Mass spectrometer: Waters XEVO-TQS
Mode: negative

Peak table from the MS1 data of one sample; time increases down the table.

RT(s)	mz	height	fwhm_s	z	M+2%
830	216.578	1.1e6	16	-	-
830	387.056	1.1e6	11	-	-
830	156.591	6.4e5	24	-	-
830	140.585	6.2e5	18	-	-
833	233.288	1.0e6	29	-	-
833	386.864	5.0e5	18	-	-
835	116.769	3.4e6	16	-	-
835	116.640	2.4e6	32	-	-
835	166.898	1.7e6	18	-	-
835	117.281	1.5e6	32	-	-
835	155.182	1.3e6	18	-	-
835	235.016	1.0e6	16	-	-
835	221.060	8.0e5	58	-	-
835	233.224	7.0e5	26	-	-
838	217.027	1.5e6	26	-	-
838	117.217	1.5e6	16	-	-
838	232.647	1.2e6	13	-	-
838	174.837	9.1e5	40	-	-
838	201.086	8.9e5	40	-	-
838	96.921	7.7e5	26	-	-
841	116.833	2.7e6	26	-	-
841	216.642	2.1e6	16	-	-
841	166.962	1.8e6	37	-	-
841	117.345	1.3e6	32	-	-
841	232.775	1.2e6	16	-	-
841	166.834	1.2e6	18	-	-
841	157.039	6.2e5	37	-	-
841	305.052	5.4e5	16	-	-
841	72.784	5.1e5	29	-	-
841	149.932	4.0e5	16	-	-
841	225.029	3.5e5	42	-	-
843	155.054	1.7e6	11	-	-
843	155.118	1.2e6	32	-	-
843	174.645	7.7e5	13	-	-
843	167.346	7.0e5	26	-	-
843	348.519	6.2e5	21	-	-
843	224.837	4.0e5	18	-	-
846	116.576	1.7e6	18	-	-
846	233.031	1.3e6	18	-	-
848	117.089	2.0e6	18	-	-
848	141.097	1.4e6	18	-	-
848	175.093	1.2e6	26	-	-
848	119.009	8.3e5	34	-	-
848	216.514	6.9e5	26	-	-
848	165.042	3.9e5	26	-	-
848	108.894	3.8e5	26	-	-
851	254.670	1.1e6	13	-	-
854	167.282	1.8e6	21	-	-
854	167.154	1.4e6	26	-	-
854	166.514	1.1e6	26	-	-
854	282.838	7.7e5	18	-	-
854	137.000	6.7e5	21	-	-
854	220.868	6.2e5	47	-	-
856	197.052	1.2e6	24	-	-
856	66.189	9.8e5	16	-	-
856	216.771	9.5e5	13	-	-
856	208.960	8.0e5	34	-	-
859	172.916	3.6e6	11	-	-
859	172.980	3.2e6	13	-	-
859	172.468	1.7e6	18	-	-
859	114.976	9.5e5	16	-	-
859	173.749	9.1e5	16	-	-
859	283.030	8.4e5	21	-	-
859	200.958	5.9e5	53	-	-
862	196.796	2.0e6	11	-	-
862	116.769	1.8e6	11	-	-
862	216.963	1.4e6	32	-	-
862	154.670	1.4e6	11	-	-
862	58.442	1.1e6	32	-	-
862	208.704	1.0e6	58	-	-
862	96.985	4.7e5	29	-	-
864	116.897	2.5e6	13	-	-
864	117.025	2.4e6	16	-	-
864	255.054	1.4e6	8	-	-
864	155.246	1.0e6	18	-	-
864	140.521	9.9e5	18	-	-
867	141.225	1.3e6	21	-	-
867	140.713	1.1e6	37	-	-
867	94.424	9.4e5	29	-	-
867	266.769	7.2e5	32	-	-
867	336.996	6.0e5	18	-	-
870	217.219	1.6e6	40	-	-
870	174.005	8.3e5	16	-	-
870	141.289	8.0e5	63	-	-
872	154.542	1.5e6	16	-	-
872	256.783	7.4e5	13	-	-
872	59.402	7.1e5	24	-	-
875	117.089	1.7e6	53	-	-
875	232.967	1.5e6	37	-	-
875	117.281	1.5e6	18	-	-
875	175.157	7.7e5	26	-	-
875	119.137	4.4e5	26	-	-
877	140.777	1.4e6	34	-	-
877	232.711	1.3e6	53	-	-
877	217.155	1.2e6	29	-	-
877	220.932	1.2e6	16	-	-
880	154.926	1.6e6	55	-	-
880	173.941	1.1e6	16	-	-
880	96.793	9.5e5	13	-	-
880	232.519	7.1e5	16	-	-
883	137.192	6.0e5	16	-	-
883	202.878	4.7e5	16	-	-
885	174.133	1.4e6	21	-	-
885	141.161	1.4e6	47	-	-
885	241.098	1.0e6	24	-	-
885	257.103	8.4e5	11	-	-
885	174.069	6.9e5	24	-	-
885	157.039	6.1e5	29	-	-
885	337.252	4.9e5	32	-	-
888	173.044	3.1e6	40	-	-
888	167.026	1.8e6	37	-	-
888	140.905	1.7e6	24	-	-
888	173.236	1.7e6	32	-	-
888	167.218	1.6e6	29	-	-
888	178.870	1.4e6	47	-	-
888	255.246	1.2e6	18	-	-
888	179.318	1.1e6	16	-	-
888	140.969	1.1e6	29	-	-
888	196.540	1.1e6	34	-	-
888	209.024	9.9e5	24	-	-
888	266.833	8.8e5	40	-	-
888	174.773	8.5e5	34	-	-
888	156.719	6.7e5	18	-	-
891	310.941	2.6e6	8	-	-
891	197.180	1.7e6	34	-	-
891	233.160	1.4e6	32	-	-
891	254.798	1.3e6	18	-	-
891	178.934	1.2e6	26	-	-
891	173.364	1.2e6	32	-	-
891	178.998	1.1e6	29	-	-
891	166.450	1.1e6	16	-	-
891	194.555	1.0e6	55	-	-
891	241.034	9.9e5	26	-	-
891	255.502	7.8e5	26	-	-
891	174.517	4.2e5	34	-	-
893	324.641	3.8e6	8	-	-
893	173.108	3.1e6	45	-	-
893	321.120	2.8e6	16	-	-
893	320.992	2.4e6	21	-	-
893	255.054	2.2e6	18	-	-
893	255.438	1.6e6	13	-	-
893	154.862	1.6e6	24	-	-
893	194.684	1.6e6	24	-	-
893	292.825	1.4e6	11	-	-
893	255.310	1.4e6	32	-	-
893	293.081	1.2e6	16	-	-
893	292.569	9.5e5	21	-	-
893	337.060	9.5e5	21	-	-
893	166.514	6.1e5	45	-	-
896	283.990	2.3e6	11	-	-
896	114.976	2.0e6	24	-	-
896	233.096	1.8e6	29	-	-
896	194.427	1.7e6	32	-	-
896	141.225	1.7e6	16	-	-
896	166.642	1.4e6	29	-	-
896	154.606	1.1e6	42	-	-
896	158.768	1.1e6	40	-	-
896	283.670	1.1e6	18	-	-
896	196.668	1.0e6	47	-	-
896	179.190	8.8e5	18	-	-
896	164.914	6.5e5	47	-	-
896	326.561	4.6e5	13	-	-
899	172.980	3.3e6	40	-	-
899	172.532	3.1e6	26	-	-
899	173.172	2.4e6	53	-	-
899	166.770	1.8e6	21	-	-
899	154.670	1.8e6	21	-	-
899	175.029	1.4e6	42	-	-
899	173.300	1.4e6	66	-	-
899	194.940	1.4e6	50	-	-
899	140.585	1.2e6	29	-	-
899	194.491	1.2e6	47	-	-
899	233.224	1.1e6	29	-	-
899	227.142	9.5e5	26	-	-
901	195.068	2.1e6	18	-	-
901	194.876	1.8e6	50	-	-
901	195.132	1.5e6	24	-	-
904	154.990	2.1e6	29	-	-
904	114.464	1.9e6	11	-	-
904	166.706	1.6e6	29	-	-
904	116.961	1.6e6	21	-	-
904	195.196	9.8e5	34	-	-
904	173.749	9.4e5	18	-	-
904	232.583	8.8e5	16	-	-
904	154.414	5.6e5	16	-	-
906	172.660	3.5e6	16	-	-
906	172.788	3.1e6	47	-	-
906	194.619	2.0e6	21	-	-
906	196.796	1.7e6	40	-	-
906	167.090	1.6e6	29	-	-
906	197.244	1.5e6	47	-	-
906	233.031	1.0e6	50	-	-
906	155.246	8.2e5	63	-	-
906	238.921	7.1e5	21	-	-
909	172.596	2.6e6	24	-	-
909	194.812	1.8e6	26	-	-
909	197.052	1.7e6	40	-	-
909	166.834	1.5e6	24	-	-
909	166.578	1.4e6	16	-	-
909	175.093	8.1e5	32	-	-
909	95.384	5.8e5	21	-	-
912	118.945	2.4e6	11	-	-
912	450.109	2.3e6	13	-	-
912	172.468	2.1e6	37	-	-
912	154.798	2.0e6	24	-	-
912	154.734	1.6e6	34	-	-
912	195.004	1.6e6	37	-	-
912	118.561	1.5e6	24	-	-
912	155.182	1.3e6	26	-	-
912	449.853	1.3e6	13	-	-
912	422.200	1.2e6	13	-	-
912	241.162	1.2e6	32	-	-
912	450.430	1.2e6	32	-	-
912	450.494	9.3e5	11	-	-
912	450.302	8.9e5	11	-	-
912	124.067	5.8e5	18	-	-
914	94.552	3.4e6	29	-	-
914	172.724	3.1e6	37	-	-
914	197.308	1.4e6	47	-	-
914	451.646	9.8e5	18	-	-
914	156.655	9.7e5	24	-	-
914	96.921	5.4e5	21	-	-
914	60.107	4.9e5	16	-	-
917	95.000	3.4e6	53	-	-
917	94.616	2.6e6	32	-	-
917	61.515	1.3e6	29	-	-
917	196.604	1.2e6	71	-	-
920	255.182	1.6e6	21	-	-
920	178.806	6.2e5	18	-	-
922	172.404	1.4e6	42	-	-
922	248.780	1.1e6	29	-	-
922	450.237	1.1e6	53	-	-
922	267.025	8.1e5	24	-	-
925	117.153	2.4e6	13	-	-
925	116.576	1.6e6	34	-	-
925	116.448	8.0e5	18	-	-
927	118.689	1.8e6	18	-	-
927	125.860	5.9e5	18	-	-
930	266.641	9.7e5	29	-	-
930	196.540	5.5e5	16	-	-
930	325.153	5.2e5	21	-	-
933	116.640	2.0e6	21	-	-
933	117.281	8.5e5	18	-	-
933	277.012	8.4e5	26	-	-
933	171.124	6.9e5	21	-	-
933	59.402	5.9e5	32	-	-
935	116.512	1.2e6	21	-	-
938	240.970	6.3e5	24	-	-
941	170.804	5.5e5	16	-	-
943	248.716	1.0e6	47	-	-
943	241.418	9.4e5	16	-	-
943	179.254	8.3e5	50	-	-
943	198.269	8.1e5	21	-	-
943	339.045	5.0e5	21	-	-
946	141.097	1.5e6	13	-	-
946	59.979	1.5e6	24	-	-
946	249.036	1.3e6	29	-	-
946	179.382	1.0e6	34	-	-
946	157.295	8.6e5	26	-	-
946	59.722	7.5e5	26	-	-
949	58.442	2.0e6	76	-	-
949	160.496	1.1e6	16	-	-
949	159.024	1.0e6	47	-	-
951	160.816	1.3e6	13	-	-
951	158.703	9.5e5	29	-	-
951	169.203	8.7e5	37	-	-
951	284.374	7.3e5	21	-	-
954	158.768	1.3e6	40	-	-
956	284.118	1.4e6	29	-	-
956	161.008	1.3e6	24	-	-
956	142.698	1.2e6	29	-	-
959	160.944	1.6e6	32	-	-
959	168.691	1.2e6	34	-	-
959	160.688	1.1e6	32	-	-
962	141.289	1.4e6	26	-	-
962	170.996	9.3e5	16	-	-
962	168.499	6.6e5	26	-	-
964	158.832	1.4e6	16	-	-
964	114.400	8.2e5	47	-	-
964	59.850	7.8e5	21	-	-
967	249.100	1.2e6	42	-	-
970	276.884	1.4e6	16	-	-
970	158.575	1.2e6	26	-	-
970	159.152	1.1e6	32	-	-
970	158.896	9.6e5	24	-	-
972	146.859	1.5e6	26	-	-
972	140.905	1.5e6	45	-	-
972	161.136	1.1e6	26	-	-
972	248.588	9.6e5	26	-	-
975	168.563	1.3e6	16	-	-
975	142.890	9.6e5	21	-	-
978	276.948	1.8e6	11	-	-
978	60.043	1.7e6	13	-	-
983	169.139	2.8e6	11	-	-
985	197.372	3.3e6	50	-	-
985	274.772	3.3e6	11	-	-
985	221.252	3.2e6	11	-	-
985	174.773	3.0e6	24	-	-
985	174.901	2.7e6	21	-	-
985	177.014	2.3e6	18	-	-
988	173.813	3.5e6	16	-	-
988	233.992	3.2e6	34	-	-
988	173.364	3.2e6	16	-	-
988	94.424	3.2e6	24	-	-
988	240.714	2.2e6	21	-	-
991	234.504	3.6e6	29	-	-
991	336.932	3.5e6	92	-	-
991	258.703	3.5e6	18	-	-
991	258.831	3.5e6	45	-	-
991	254.478	3.4e6	45	-	-
991	295.065	3.4e6	42	-	-
991	135.399	3.4e6	21	-	-
991	220.804	3.3e6	42	-	-
991	259.023	3.1e6	29	-	-
991	194.940	2.7e6	18	-	-
991	114.784	2.7e6	32	-	-
991	118.497	2.6e6	21	-	-
993	234.056	3.8e6	40	-	-
993	310.493	3.7e6	16	-	-
993	281.173	3.6e6	50	-	-
993	235.208	3.3e6	40	-	-
993	156.655	2.9e6	26	-	-
993	169.203	2.8e6	29	-	-
993	268.818	2.6e6	21	-	-
996	257.807	3.6e6	61	-	-
996	294.681	3.5e6	13	-	-
996	234.632	3.5e6	61	-	-
996	278.997	3.5e6	21	-	-
996	234.568	3.4e6	24	-	-
996	258.895	3.3e6	45	-	-
996	258.639	3.0e6	42	-	-
996	76.433	2.8e6	24	-	-
996	255.886	2.6e6	18	-	-
999	114.656	3.6e6	50	-	-
999	221.124	3.4e6	61	-	-
999	258.959	3.1e6	45	-	-
999	184.696	2.9e6	21	-	-
999	199.357	2.8e6	24	-	-
999	315.231	2.8e6	24	-	-
999	168.819	2.8e6	34	-	-
999	258.575	2.7e6	24	-	-
999	238.921	2.5e6	24	-	-
1001	279.061	3.6e6	24	-	-
1001	276.948	3.6e6	16	-	-
1001	339.621	3.4e6	21	-	-
1001	276.564	3.2e6	16	-	-
1001	316.959	2.7e6	13	-	-
1001	280.661	2.6e6	29	-	-
1004	336.676	3.7e6	29	-	-
1004	233.608	3.5e6	34	-	-
1004	257.935	3.0e6	53	-	-
1007	185.272	3.8e6	50	-	-
1007	233.736	3.1e6	26	-	-
1007	137.576	3.0e6	42	-	-
1007	264.657	2.7e6	11	-	-
1009	295.129	3.6e6	87	-	-
1009	226.822	3.3e6	16	-	-
1009	281.430	3.1e6	21	-	-
1009	221.252	2.7e6	21	-	-
1009	140.649	2.7e6	66	-	-
1012	257.743	3.6e6	37	-	-
1012	294.873	3.6e6	32	-	-
1012	115.168	3.1e6	63	-	-
1012	239.177	3.0e6	13	-	-
1012	221.316	2.5e6	16	-	-
1012	316.895	2.4e6	26	-	-
1014	216.771	3.7e6	92	-	-
1014	283.734	3.6e6	53	-	-
1014	278.869	3.6e6	29	-	-
1014	274.580	3.5e6	29	-	-
1014	235.144	3.3e6	79	-	-
1014	216.642	2.8e6	34	-	-
1017	267.410	2.9e6	18	-	-
1020	315.167	3.8e6	79	-	-
1020	276.756	3.3e6	40	-	-
1020	257.871	3.2e6	45	-	-
1020	257.487	2.7e6	29	-	-
1022	295.193	3.1e6	34	-	-
1022	213.185	2.8e6	45	-	-
1025	255.758	3.7e6	79	-	-
1025	255.822	3.5e6	76	-	-
1025	257.551	2.8e6	26	-	-
1025	138.216	2.7e6	24	-	-
1025	310.429	2.5e6	16	-	-
1025	279.061	2.4e6	21	-	-
1028	255.694	3.7e6	71	-	-
1028	294.745	3.1e6	26	-	-
1028	213.313	2.9e6	26	-	-
1030	216.835	3.7e6	90	-	-
1030	284.374	3.3e6	45	-	-
1030	119.329	3.2e6	29	-	-
1030	258.127	2.5e6	18	-	-
1033	294.809	3.8e6	55	-	-
1033	216.707	3.0e6	29	-	-
1033	337.188	3.0e6	145	-	-
1033	297.434	2.9e6	18	-	-
1036	141.225	3.2e6	34	-	-
1036	212.929	3.0e6	24	-	-
1036	294.617	2.5e6	21	-	-
1038	297.178	3.8e6	71	-	-
